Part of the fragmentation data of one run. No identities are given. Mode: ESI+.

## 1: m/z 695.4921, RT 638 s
M/Z: 313.2013 380.2486 389.2542 409.2703 419.2657 424.2744 438.2875 447.2973 453.2977 467.3105 477.3100 482.3164 505.3338 511.3371 621.4247 648.1128 648.4444 648.7750 649.1152 679.4655 693.2098 693.4632
INTENSITY: 22 24 23 37 26 28 21 29 30 24 22 30 26 25 27 100 85 45 22 30 34 36

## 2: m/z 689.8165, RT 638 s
M/Z: 313.2019 351.2276 361.2242 366.7318 380.2473 389.2566 395.2531 409.2664 424.2733 424.7821 433.2830 438.2908 447.2937 453.2950 460.3046 467.3114 482.3156 496.3318 511.3356 540.3597 648.1063 648.4470
INTENSITY: 57 42 40 40 43 46 74 39 86 50 43 40 40 87 38 44 79 57 52 47 59 100

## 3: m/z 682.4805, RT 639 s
M/Z: 108.0889 117.0938 219.1620 317.2000 373.2435 375.2422 380.7569 389.2599 402.2672 409.2744 409.7785 430.2781 431.2891 433.2921 447.3038 460.3133 489.3295 491.3270 505.3469 621.4364 679.4744 682.4808
INTENSITY: 1 1 1 1 1 1 1 1 1 2 1 1 2 1 1 1 1 1 1 1 1 100

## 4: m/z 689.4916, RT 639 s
M/Z: 117.0931 175.1356 351.2333 361.2324 366.2421 380.7531 389.2600 395.2618 409.2735 424.2823 438.2933 447.3040 453.3018 460.3085 482.3269 496.3418 511.3508 525.3705 648.1223 648.4615 667.4716 667.8066
INTENSITY: 44 48 50 42 60 44 62 100 63 71 47 52 72 67 60 44 78 41 49 56 39 82

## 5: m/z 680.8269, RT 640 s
M/Z: 115.0803 117.0947 175.1351 371.2484 375.2450 389.2592 402.2654 409.2743 431.2879 433.2870 438.2980 447.3077 467.3142 467.8177 491.3314 505.3497 547.3726 563.3866 607.4204 621.4344 678.1327 678.4659
INTENSITY: 50 87 52 47 75 53 70 70 91 52 54 82 50 58 47 66 54 67 48 70 51 100

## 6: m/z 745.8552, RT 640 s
M/Z: 115.0786 117.0951 233.1796 389.2595 409.2731 410.2650 438.3065 439.2913 439.7881 447.3017 495.3262 497.3327 497.8311 533.3563 696.8204 697.1529 697.4863 697.8215 698.1568 737.5185 743.5184 745.8562
INTENSITY: 1 2 1 1 2 1 1 1 1 1 1 1 1 1 2 3 4 2 1 1 2 100

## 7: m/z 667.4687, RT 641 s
M/Z: 108.0864 117.0937 233.1810 313.2088 389.2619 409.2750 410.2857 438.2998 438.8007 447.3031 466.3110 467.3222 505.3493 525.8599 554.3801 563.3888 564.3954 621.4356 648.1199 648.4528 648.7881 667.4688
INTENSITY: 2 3 2 2 2 4 1 3 2 3 2 1 2 2 2 1 2 2 5 4 2 100

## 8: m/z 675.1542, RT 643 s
M/Z: 117.0946 175.1374 331.2150 344.2261 351.2365 380.2563 389.2607 402.2697 402.7665 409.2740 431.2901 433.2878 438.2979 447.3062 460.3160 460.8160 467.3204 489.3378 496.3466 518.3583 525.3666 554.3835
INTENSITY: 34 33 35 42 43 37 50 42 32 80 100 55 57 47 36 43 48 42 42 39 32 32

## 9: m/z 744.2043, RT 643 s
M/Z: 177.1193 389.2625 410.2671 438.2958 439.2913 447.3020 467.3216 468.3091 497.3344 505.3461 555.3762 563.3915 621.4323 667.4727 667.8087 696.8282 697.1551 697.4901 737.5173 740.5093 740.8503 741.1830
INTENSITY: 53 55 53 43 57 70 45 55 74 55 41 43 64 46 43 57 59 76 46 100 43 61

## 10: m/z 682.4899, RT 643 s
M/Z: 117.0937 175.1383 373.2517 375.2453 389.2671 402.2729 431.2940 433.2924 438.3031 447.3113 467.3233 489.3368 489.8463 496.3482 496.8507 505.3510 549.3837 607.4216 621.4418 665.4723 679.4843 682.4892
INTENSITY: 1 1 1 1 1 1 1 1 1 1 1 1 1 1 1 1 1 1 1 1 1 100

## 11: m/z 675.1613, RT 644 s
M/Z: 117.0948 175.1398 351.2401 351.7439 373.2484 375.2471 380.2615 389.2658 402.2717 402.7765 431.2924 433.2887 438.8078 447.3122 460.3183 467.3273 489.3366 496.3416 518.3563 518.8627 607.4176 621.4388
INTENSITY: 67 59 44 43 54 56 45 44 74 61 85 57 54 49 63 72 100 65 56 42 56 46

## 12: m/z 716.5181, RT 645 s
M/Z: 157.1279 175.1405 395.2647 419.2811 424.2866 438.3073 447.3100 467.3318 505.3525 540.3756 651.4438 667.4844 667.8167 668.1497 668.4849 669.1682 682.2315 697.1744 697.5030 709.4999 713.8441 716.5184
INTENSITY: 1 2 2 2 2 1 2 2 1 1 2 5 7 5 4 1 1 1 2 2 1 100

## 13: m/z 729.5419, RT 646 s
M/Z: 117.0957 371.2574 380.2675 388.2619 409.2840 417.2797 438.3051 445.2966 446.3027 447.3141 467.3273 475.3260 504.3461 511.3553 533.3701 533.8711 679.4900 682.1578 682.4927 682.8282 726.1814 726.5244
INTENSITY: 26 26 22 27 29 34 20 22 26 22 20 22 33 20 21 27 19 73 100 57 47 24

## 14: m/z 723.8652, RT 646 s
M/Z: 117.0953 233.1844 388.2612 389.2691 409.2845 417.2839 438.3079 447.3102 475.3251 496.8512 504.3506 533.3649 563.3967 621.4512 667.4835 667.8195 668.1509 668.8192 682.1559 682.4903 682.8367 721.8484
INTENSITY: 18 16 15 23 21 16 15 22 20 14 17 29 22 15 100 69 45 29 45 76 19 21

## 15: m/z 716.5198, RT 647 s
M/Z: 175.1440 313.2126 389.2710 419.2809 424.2955 447.3137 453.3153 467.3279 482.3372 496.3526 540.3740 583.4161 598.4277 667.4822 667.8171 668.1517 668.4885 668.8226 679.4924 682.2234 709.5007 716.5201
INTENSITY: 1 1 1 1 1 1 1 1 2 1 1 1 1 3 5 4 2 1 1 1 1 100

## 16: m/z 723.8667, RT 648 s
M/Z: 133.0916 175.1414 186.1331 347.2229 359.2399 395.2716 405.2635 417.2799 446.3039 467.3180 467.8254 503.3423 504.3548 505.3568 667.4874 667.8203 668.1532 668.4862 682.1580 682.4954 721.4767 721.8448
INTENSITY: 20 18 17 17 20 19 21 23 17 18 24 16 19 23 100 98 62 37 20 61 18 16

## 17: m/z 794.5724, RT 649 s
M/Z: 230.1680 329.2042 421.2669 525.3734 540.8585 585.4315 628.4258 667.4888 667.8188 668.4936 682.4972 701.8490 716.1805 716.5240 717.1931 730.8592 731.1964 745.5325 745.8781 746.2072 746.5454 794.5742
INTENSITY: 2 2 2 3 2 2 3 5 4 2 3 3 3 2 2 4 4 2 4 6 3 100

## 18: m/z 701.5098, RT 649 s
M/Z: 108.0902 116.0837 166.0946 233.1846 244.1753 431.2991 438.3067 447.3185 460.3231 489.3423 496.3489 505.3587 525.3627 547.3800 563.4134 619.4318 682.1647 682.5016 682.8308 683.1796 697.8475 701.5096
INTENSITY: 3 2 2 4 3 2 3 2 2 2 3 4 2 2 3 2 4 11 4 2 3 100

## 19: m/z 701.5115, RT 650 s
M/Z: 108.0919 115.0837 117.0960 133.0944 175.1420 331.2269 350.2409 389.2709 402.2741 409.2853 431.3045 438.3157 438.8233 448.3186 518.8745 548.3911 563.4031 665.4771 679.4860 682.1619 682.4948 701.5112
INTENSITY: 3 2 2 2 2 2 2 2 2 2 2 2 1 3 2 2 2 2 2 4 3 100

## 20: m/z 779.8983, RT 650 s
M/Z: 389.2766 409.2825 439.2967 461.3068 468.8253 482.3434 493.3265 519.3646 563.3935 606.9108 667.4849 667.8298 668.1509 671.4827 716.5239 730.8600 731.1953 731.5332 731.8568 732.1951 767.5442 779.8987
INTENSITY: 2 2 3 2 2 2 2 3 2 2 4 6 4 2 3 4 7 8 7 3 2 100

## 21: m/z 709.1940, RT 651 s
M/Z: 117.0970 313.2135 366.2472 366.7526 380.2658 395.2684 395.7695 409.2855 419.2839 424.2927 424.7910 438.3070 460.3222 467.3275 467.8311 482.3343 496.8611 511.3623 667.4859 667.8218 668.1539 706.8434
INTENSITY: 35 20 28 21 36 36 27 44 25 29 22 26 21 20 20 36 19 20 83 100 32 19

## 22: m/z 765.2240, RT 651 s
M/Z: 99.0860 133.0938 381.2667 419.2990 482.3410 504.3413 511.3600 569.4016 575.3988 612.9250 667.4744 667.8231 668.1495 696.8237 716.1845 716.5225 716.8530 717.1883 717.5252 717.8527 745.8759 765.2216
INTENSITY: 6 4 3 3 4 3 3 3 3 3 4 7 4 3 14 25 18 14 8 4 4 100

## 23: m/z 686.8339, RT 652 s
M/Z: 108.0911 115.0799 195.1620 215.1540 389.2650 409.2891 438.3116 447.3102 467.3293 505.3537 525.3768 563.3997 621.4459 667.4844 667.8198 668.1589 668.4874 671.4868 679.4855 683.1714 684.1520 686.8331
INTENSITY: 3 3 4 4 3 5 3 3 6 4 3 4 3 17 19 13 4 3 3 4 3 100

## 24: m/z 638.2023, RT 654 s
M/Z: 153.0462 175.1443 231.0132 380.2480 382.2549 421.9557 424.2905 437.2186 437.2877 453.8040 455.3250 461.3232 465.2155 475.3292 480.0043 483.3311 542.7186 547.4109 569.3858 616.1172 634.8058 638.2022
INTENSITY: 5 6 5 6 8 6 6 5 5 9 5 5 6 6 5 5 6 7 8 6 10 100

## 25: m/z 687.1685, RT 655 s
M/Z: 233.1841 331.2219 380.2608 380.7622 389.2728 409.2881 438.3080 447.3108 467.3297 496.3550 505.3568 506.3573 525.3748 563.4067 564.4089 621.4543 641.4509 667.4901 667.8214 680.4893 685.4833 687.1684
INTENSITY: 1 2 2 1 2 2 2 3 2 2 2 1 2 2 1 2 1 4 4 1 3 100

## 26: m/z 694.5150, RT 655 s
M/Z: 117.0964 186.1340 351.2451 373.2525 375.2512 380.2615 389.2700 402.2783 402.7816 409.2873 433.2988 438.3084 447.3148 460.3202 467.3341 467.8277 489.3469 496.3547 496.8593 518.3682 526.3701 547.3897
INTENSITY: 50 42 41 69 46 63 46 62 52 94 52 37 52 74 100 40 41 51 39 68 40 42

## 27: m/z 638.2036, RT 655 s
M/Z: 80.9516 108.0890 163.0114 248.0278 306.7138 345.7216 347.2151 356.2403 419.9734 424.8068 447.3303 453.3419 498.6714 511.3571 520.3305 525.3672 534.8510 569.9172 633.6943 634.4602 635.2115 638.2081
INTENSITY: 6 5 6 6 6 6 5 5 6 5 5 6 6 8 5 6 5 7 8 5 9 100

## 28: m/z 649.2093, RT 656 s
M/Z: 343.2405 388.7969 404.2619 409.7924 438.3025 468.2993 490.8007 491.3374 496.3435 509.3470 520.8476 534.8878 605.0890 607.4202 612.3678 613.4260 613.9183 636.9338 646.2621 647.4547 647.4963 649.2081
INTENSITY: 8 5 6 7 6 6 5 5 6 5 9 6 6 6 5 6 5 6 7 6 5 100

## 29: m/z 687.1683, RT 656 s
M/Z: 117.0964 175.1400 351.7380 380.2653 389.2708 390.2721 409.2842 438.3055 438.8117 447.3123 467.3284 496.3477 505.3606 525.3764 554.3958 563.4017 621.4424 667.4873 667.8211 679.4907 685.4814 687.1683
INTENSITY: 2 1 1 1 1 1 1 3 1 2 2 2 2 1 1 1 1 1 1 1 2 100

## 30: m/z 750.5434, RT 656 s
M/Z: 117.0951 223.1508 366.7493 389.2635 409.2875 438.3066 446.3010 475.3231 504.3490 562.4029 563.4021 590.3991 621.4456 686.8278 687.5037 701.5079 701.8401 702.1768 702.5112 702.8399 707.7507 750.5450
INTENSITY: 1 2 1 1 2 2 1 1 1 2 1 2 1 2 2 5 6 5 3 2 1 100

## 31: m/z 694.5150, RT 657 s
M/Z: 117.0969 373.2540 375.2536 380.2668 389.2698 402.2788 402.7804 409.2880 409.7920 431.2999 433.2934 438.3045 438.8048 447.3131 460.3224 460.8232 467.3264 489.3403 505.3543 525.8746 554.3959 576.4025
INTENSITY: 55 58 53 70 62 67 48 80 54 54 65 52 66 78 85 52 63 100 54 49 65 60

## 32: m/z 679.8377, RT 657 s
M/Z: 175.1415 186.1320 233.1862 380.2608 380.7626 389.2684 409.2853 409.7877 438.3080 438.8082 447.3127 467.3322 467.8306 487.3442 496.3511 496.8535 505.3592 525.3700 525.8705 553.3990 554.3960 563.4073
INTENSITY: 46 24 23 57 24 63 55 39 75 35 75 100 82 26 48 34 47 26 33 24 28 48

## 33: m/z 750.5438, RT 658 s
M/Z: 99.0836 117.0957 402.2786 409.2836 417.2805 446.3024 446.8051 447.3129 489.3535 533.3748 540.3864 563.3936 679.4983 686.8315 687.1666 701.5069 701.8426 702.1780 702.5156 703.1832 737.5318 750.5440
INTENSITY: 2 2 1 2 1 2 2 2 1 1 1 1 1 2 2 4 6 5 2 2 1 100

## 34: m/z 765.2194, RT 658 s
M/Z: 99.0882 115.0810 157.1285 313.2121 389.2696 409.2864 410.2796 439.3015 440.2993 447.3159 467.8284 468.3192 468.8251 497.3448 525.3746 613.4277 621.4403 679.4800 687.1650 687.8253 701.8394 765.2200
INTENSITY: 1 2 2 2 2 2 1 2 2 1 2 1 2 2 2 2 1 2 3 2 2 100

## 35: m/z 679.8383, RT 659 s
M/Z: 117.0956 157.1100 175.1400 186.1310 233.1865 313.2135 331.2255 351.2388 371.2577 380.2611 380.7635 389.2692 409.2858 438.3064 447.3116 467.3286 467.8314 496.3524 505.3540 525.3741 525.8748 563.4011
INTENSITY: 46 26 45 28 31 30 35 49 30 68 39 59 53 100 73 59 32 57 30 34 32 27

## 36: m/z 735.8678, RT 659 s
M/Z: 99.0844 172.1157 175.1429 380.2617 395.2700 409.2891 419.2808 424.2930 424.7936 429.2940 438.3057 453.3121 525.8757 563.4033 598.4146 621.4485 686.8348 687.1683 687.4991 687.8378 688.1738 735.8694
INTENSITY: 2 1 1 2 4 1 2 2 1 1 3 2 2 1 1 2 9 14 16 5 3 100

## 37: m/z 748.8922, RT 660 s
M/Z: 117.0969 330.2141 388.2630 388.7584 389.2692 417.2885 438.3055 438.8075 446.3069 447.3140 467.3354 475.3261 504.8490 505.3620 533.3725 701.5084 701.8470 702.1766 702.5138 702.8458 737.5320 745.8652
INTENSITY: 18 17 18 21 18 23 18 18 22 27 21 20 19 20 19 100 60 82 45 32 16 20

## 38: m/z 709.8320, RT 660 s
M/Z: 158.9749 437.2122 583.4120 667.4896 667.8231 674.4789 674.7294 686.1493 686.6841 686.8302 687.1661 687.3474 687.5031 687.8386 688.1736 688.3399 706.1893 706.8217 707.4983 707.7502 707.8363 708.0012
INTENSITY: 5 4 5 5 7 7 5 4 5 83 100 5 99 40 13 7 5 5 9 6 7 14

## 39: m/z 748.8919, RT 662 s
M/Z: 313.2140 361.2408 380.2670 388.2607 409.2881 417.2825 438.3068 446.3079 475.3268 491.3445 504.8609 505.3531 563.4023 686.8375 687.1683 701.5090 701.8403 702.1838 702.5161 745.1984 745.5375 746.2004
INTENSITY: 23 21 29 21 25 27 48 37 36 21 21 23 37 23 24 54 100 51 23 34 23 23

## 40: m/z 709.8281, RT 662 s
M/Z: 447.3062 674.4637 674.7237 686.8315 686.9111 686.9745 687.1678 687.2889 687.5010 687.6666 687.8364 688.1671 688.4578 688.5107 688.8311 706.5193 706.8415 707.1832 707.5074 707.7599 707.9883 708.2492
INTENSITY: 3 4 4 78 7 4 100 6 74 4 35 10 3 6 6 3 5 7 7 3 9 4

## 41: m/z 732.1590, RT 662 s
M/Z: 313.2103 361.2414 395.2676 409.2841 419.2811 424.2912 424.7908 438.3062 447.3142 453.3127 467.3301 496.8557 505.3582 511.3592 540.3757 569.4001 686.8341 687.1685 687.5018 687.8352 688.1646 709.5077
INTENSITY: 10 10 12 11 12 10 10 11 10 18 10 10 11 10 12 10 100 95 72 31 17 14

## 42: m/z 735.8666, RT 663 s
M/Z: 395.2731 402.2769 409.2848 424.2879 438.3070 447.3111 453.3093 453.8118 467.3287 467.8268 482.3333 482.8365 496.3497 540.3817 679.4915 686.8278 687.1633 687.4973 687.8287 688.1627 733.2612 735.8663
INTENSITY: 1 1 1 2 1 1 1 1 2 1 1 2 1 1 1 6 5 5 3 1 1 100

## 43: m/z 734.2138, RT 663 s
M/Z: 117.0955 186.1297 361.2393 366.2455 380.2603 389.2720 395.2669 409.2857 419.2787 424.2901 424.7934 438.3040 447.3108 453.3111 496.3535 621.4417 679.4897 686.8290 687.1647 687.5003 687.8367 688.1697
INTENSITY: 7 7 7 9 7 7 7 9 10 14 9 9 9 15 7 8 7 84 100 48 25 13

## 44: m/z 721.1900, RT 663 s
M/Z: 108.0906 117.0969 313.2125 351.2440 375.2483 402.2719 431.3002 447.3043 451.3036 467.3318 496.3457 505.3581 563.3926 563.4235 635.4542 685.7293 701.5032 701.8429 702.1791 717.1855 718.9974 721.1879
INTENSITY: 3 3 3 3 3 3 6 3 3 3 3 3 2 2 3 4 8 5 6 3 3 100

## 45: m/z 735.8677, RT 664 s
M/Z: 395.2675 409.2801 424.2914 438.3067 438.8138 447.3140 453.3130 453.8160 482.3322 496.8531 505.3591 511.3549 540.3794 651.4589 686.8281 687.1669 687.5007 687.8326 688.1639 709.5032 733.2608 735.8678
INTENSITY: 1 1 1 1 1 1 1 1 2 1 1 2 2 1 3 5 5 3 1 1 2 100

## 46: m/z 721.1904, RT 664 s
M/Z: 343.2315 380.2600 402.7812 409.2893 431.3000 438.3037 460.3247 461.3250 467.3370 467.8270 489.3325 505.3619 518.3644 525.3784 621.4324 701.5087 701.8444 702.1828 702.5179 719.0021 719.2411 721.1901
INTENSITY: 2 2 2 3 2 2 2 2 2 3 3 2 2 2 2 3 4 2 2 2 2 100

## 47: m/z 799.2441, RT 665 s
M/Z: 314.2055 366.2446 432.7949 490.3383 518.3594 533.8674 606.4258 686.8395 687.1702 687.5014 687.5511 687.8505 688.1652 701.5150 721.5229 735.5428 736.1914 745.2129 750.2019 750.5472 750.8735 799.2452
INTENSITY: 4 3 4 3 3 5 3 11 10 5 5 3 3 3 3 10 4 3 10 16 7 100

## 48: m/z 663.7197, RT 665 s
M/Z: 87.0508 226.9637 261.1713 339.2214 366.2475 383.2614 391.2498 454.3065 461.3064 468.3171 476.3307 483.8175 490.3372 527.7153 536.6904 549.3820 563.3996 569.4036 621.4184 627.4615 659.9678 663.7187
INTENSITY: 9 9 9 9 16 9 9 9 9 12 9 9 13 9 9 12 11 9 12 9 9 100

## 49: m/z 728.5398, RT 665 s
M/Z: 115.0802 117.0943 201.1392 263.1950 366.2527 380.2574 395.7662 409.2875 438.3118 453.3150 453.8148 477.3247 482.3351 496.3521 511.3580 569.9042 686.8306 687.1667 687.3984 687.5060 706.1791 706.8461
INTENSITY: 31 26 31 27 26 26 32 27 33 27 24 26 35 31 37 24 100 79 25 89 30 25

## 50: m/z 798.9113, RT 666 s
M/Z: 221.0103 247.8365 259.1866 351.7455 461.3192 490.8374 548.3981 577.3990 686.8340 687.1646 687.5084 697.2517 720.8606 721.1899 721.5406 735.5481 735.8686 750.2176 750.5433 750.8744 751.2100 798.9093
INTENSITY: 4 4 3 4 4 3 4 3 10 8 6 4 4 4 4 3 6 9 15 7 6 100

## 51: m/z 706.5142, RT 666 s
M/Z: 186.1367 226.9757 313.2136 389.2684 400.2710 409.2815 438.3046 447.3160 467.3253 468.3306 496.3464 525.3746 674.7224 674.9689 686.8318 687.1663 687.4953 687.8307 702.1633 702.8460 704.9158 706.5165
INTENSITY: 5 4 4 4 4 4 4 5 6 4 4 4 5 3 51 50 26 7 4 4 3 100

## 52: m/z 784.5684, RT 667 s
M/Z: 172.1124 381.2549 410.2750 438.8083 453.3209 468.3330 482.3299 496.3399 679.4921 686.8424 687.1685 687.8452 720.8575 735.5308 735.8683 736.2055 736.5345 736.8715 737.5328 767.5327 780.5558 784.5704
INTENSITY: 4 4 3 3 2 3 3 3 3 4 5 3 3 17 16 16 8 3 3 2 3 100

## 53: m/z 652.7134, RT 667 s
M/Z: 199.1028 262.1491 403.7827 424.7939 439.3598 446.2917 447.3030 453.3097 454.2909 475.3352 497.8320 503.8560 519.3718 533.8668 540.3817 541.8845 578.9310 620.9373 628.9659 637.4357 638.1982 652.7122
INTENSITY: 6 6 6 6 6 6 6 6 6 7 6 10 10 6 9 6 6 6 6 6 6 100

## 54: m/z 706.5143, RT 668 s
M/Z: 99.0813 115.0807 157.1095 163.0059 186.1303 313.2097 331.2260 380.2634 409.2835 409.7917 438.3054 447.3119 467.8302 525.3744 563.4045 621.4493 679.4911 686.8291 687.1680 687.5023 687.8297 706.5124
INTENSITY: 2 2 2 2 4 3 2 3 2 4 5 4 3 3 2 2 2 13 12 6 6 100

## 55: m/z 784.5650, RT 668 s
M/Z: 186.1294 330.2153 410.2739 419.2831 439.2977 439.7902 460.3231 505.3398 533.8764 555.3793 643.4611 687.1668 706.5156 720.8507 721.1885 730.0250 735.5291 735.8583 736.1993 736.5353 736.8680 784.5662
INTENSITY: 2 2 3 2 5 2 2 2 2 2 2 2 2 2 2 2 8 15 12 6 4 100

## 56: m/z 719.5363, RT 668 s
M/Z: 186.1329 313.2106 351.2423 380.7624 389.2663 402.2769 409.2826 433.2975 460.3184 467.8262 489.3428 491.3387 496.3485 496.8514 505.3602 518.3668 547.8937 563.4033 621.4438 665.4747 679.4851 680.4847
INTENSITY: 61 73 57 48 59 100 90 69 56 76 56 53 59 63 49 84 50 53 49 52 86 57

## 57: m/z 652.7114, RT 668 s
M/Z: 182.1303 316.2060 343.7280 359.2354 377.9161 381.7546 389.2545 424.3024 431.8195 432.7937 483.9956 496.3589 507.3252 525.8706 599.4425 616.4302 641.8143 648.5049 648.7935 649.1429 649.7559 652.7110
INTENSITY: 7 7 7 6 8 8 7 7 6 8 7 16 7 6 7 6 8 8 8 12 8 100

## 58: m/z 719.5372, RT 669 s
M/Z: 175.1404 380.2639 389.2682 402.2763 409.2887 431.2971 433.2968 438.3074 447.3138 460.3189 467.3277 489.3430 489.8437 496.3515 496.8531 518.3612 525.3691 525.8716 547.3785 605.4257 679.4835 716.5200
INTENSITY: 47 59 46 70 53 100 56 77 91 78 55 44 51 57 50 54 49 51 68 55 50 53

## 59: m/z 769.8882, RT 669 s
M/Z: 87.0467 158.9753 359.2424 373.2495 381.2599 395.2616 405.2590 409.2924 475.3326 491.3308 504.3462 562.3904 679.4960 706.1596 720.8555 721.1911 721.5222 721.8614 722.1931 750.8629 767.2356 769.8912
INTENSITY: 3 3 3 3 3 3 3 3 4 3 3 2 3 3 13 19 20 7 3 3 3 100

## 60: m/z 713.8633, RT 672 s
M/Z: 157.1281 373.2512 375.2494 380.2618 402.2774 409.2862 431.3043 431.7973 433.2988 438.3065 438.8125 460.3252 466.3276 467.8318 489.3414 496.3542 496.8559 547.3820 711.2499 711.4984 711.7492 711.8422
INTENSITY: 22 24 35 24 33 36 25 23 27 43 21 27 23 29 21 22 44 21 36 100 29 25

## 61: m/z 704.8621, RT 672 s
M/Z: 117.0974 186.1340 331.2233 380.2624 389.2691 409.2827 409.7896 438.3081 438.8095 447.3116 467.3274 467.8331 496.3476 496.8566 505.3553 525.3688 554.3962 554.8926 563.4022 621.4465 679.4886 701.8398
INTENSITY: 55 41 41 63 79 77 49 97 48 80 100 50 82 51 64 51 47 54 66 73 65 56

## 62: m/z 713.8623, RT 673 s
M/Z: 117.0958 373.2511 375.2499 380.2581 402.2764 409.2842 431.2974 438.3098 467.3296 467.8422 489.3435 489.8422 496.8511 505.3663 518.3603 710.9940 711.2596 711.4483 711.5024 711.7587 711.8350 712.2377
INTENSITY: 67 64 44 41 34 61 63 62 46 35 48 38 49 63 53 43 68 32 100 79 38 51

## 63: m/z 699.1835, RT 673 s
M/Z: 117.0982 157.1131 186.1329 215.1530 313.2189 371.2563 380.2607 389.2703 409.2861 409.7892 438.3067 438.8080 447.3153 467.3270 467.8287 496.3489 505.3625 525.3723 525.8757 553.3817 563.4005 679.4897
INTENSITY: 27 32 56 35 39 36 57 79 86 51 65 44 63 100 40 45 51 68 28 28 30 40

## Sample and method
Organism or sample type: Mus musculus
MS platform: maXis
Study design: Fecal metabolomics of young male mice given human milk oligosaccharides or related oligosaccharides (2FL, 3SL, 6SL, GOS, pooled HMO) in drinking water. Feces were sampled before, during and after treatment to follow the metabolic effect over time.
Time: d0 pre treatment
Treatment: 6SL in drinking water
Material: feces
Method: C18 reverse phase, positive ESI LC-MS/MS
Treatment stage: Pre-treatment
